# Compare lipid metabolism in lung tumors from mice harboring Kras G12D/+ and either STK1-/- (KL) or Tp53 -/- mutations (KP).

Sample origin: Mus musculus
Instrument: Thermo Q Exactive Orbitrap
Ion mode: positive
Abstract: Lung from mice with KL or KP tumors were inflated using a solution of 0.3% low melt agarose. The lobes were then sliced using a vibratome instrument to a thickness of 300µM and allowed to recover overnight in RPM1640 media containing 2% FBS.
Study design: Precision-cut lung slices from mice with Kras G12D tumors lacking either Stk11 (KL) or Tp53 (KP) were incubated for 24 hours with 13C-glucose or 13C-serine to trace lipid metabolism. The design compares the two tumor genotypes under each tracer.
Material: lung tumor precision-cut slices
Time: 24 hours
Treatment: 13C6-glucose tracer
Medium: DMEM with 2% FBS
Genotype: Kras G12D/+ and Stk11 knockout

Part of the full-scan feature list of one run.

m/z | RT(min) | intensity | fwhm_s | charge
841.802 | 16.72 | 1.2e7 | 15 | 1
908.790 | 16.76 | 1.1e7 | 8 | 1
930.821 | 16.81 | 1.1e7 | 18 | 1
895.758 | 16.84 | 1.4e7 | 26 | 1
880.805 | 16.85 | 2.2e7 | 24 | 1
883.754 | 16.85 | 9.9e6 | 25 | -
971.780 | 16.86 | 3.1e7 | 26 | 1
879.741 | 16.91 | 1.7e7 | 25 | 1
877.796 | 16.92 | 5.2e8 | 22 | 1
874.787 | 16.92 | 5.1e8 | 21 | 1
921.765 | 16.92 | 2.4e7 | 14 | 1
882.751 | 16.92 | 1.8e7 | 26 | -
919.758 | 16.93 | 1.2e7 | 14 | -
918.754 | 16.96 | 1.9e7 | 14 | -
839.780 | 17.00 | 1.3e7 | 24 | -
836.771 | 17.00 | 1.1e7 | 23 | -
718.650 | 17.03 | 3.4e7 | 17 | 1
904.775 | 17.03 | 6.6e7 | 19 | 1
797.734 | 17.09 | 3.7e7 | 25 | 1
913.796 | 17.14 | 1.1e7 | 18 | 1
978.830 | 17.14 | 9.8e6 | 25 | -
868.740 | 17.16 | 3.3e7 | 15 | 1
871.751 | 17.16 | 7.5e7 | 14 | 1
977.827 | 17.16 | 1.7e7 | 27 | -
948.784 | 17.19 | 2.1e7 | 6 | -
947.780 | 17.23 | 8.9e7 | 14 | -
944.770 | 17.23 | 5.0e7 | 28 | 1
870.756 | 17.23 | 2.7e7 | 28 | -
873.765 | 17.23 | 2.6e7 | 24 | -
884.807 | 17.23 | 1.3e7 | 27 | 1
897.765 | 17.26 | 3.2e7 | 16 | 1
928.815 | 17.30 | 7.9e7 | 39 | 1
894.755 | 17.30 | 2.2e7 | 16 | -
974.817 | 17.30 | 1.4e7 | 40 | 1
795.727 | 17.32 | 1.1e7 | 27 | -
927.812 | 17.36 | 1.3e8 | 39 | -
794.724 | 17.36 | 2.2e7 | 27 | -
924.803 | 17.37 | 9.8e7 | 38 | 1
952.814 | 17.37 | 6.2e7 | 19 | -
953.757 | 17.37 | 1.4e7 | 19 | -
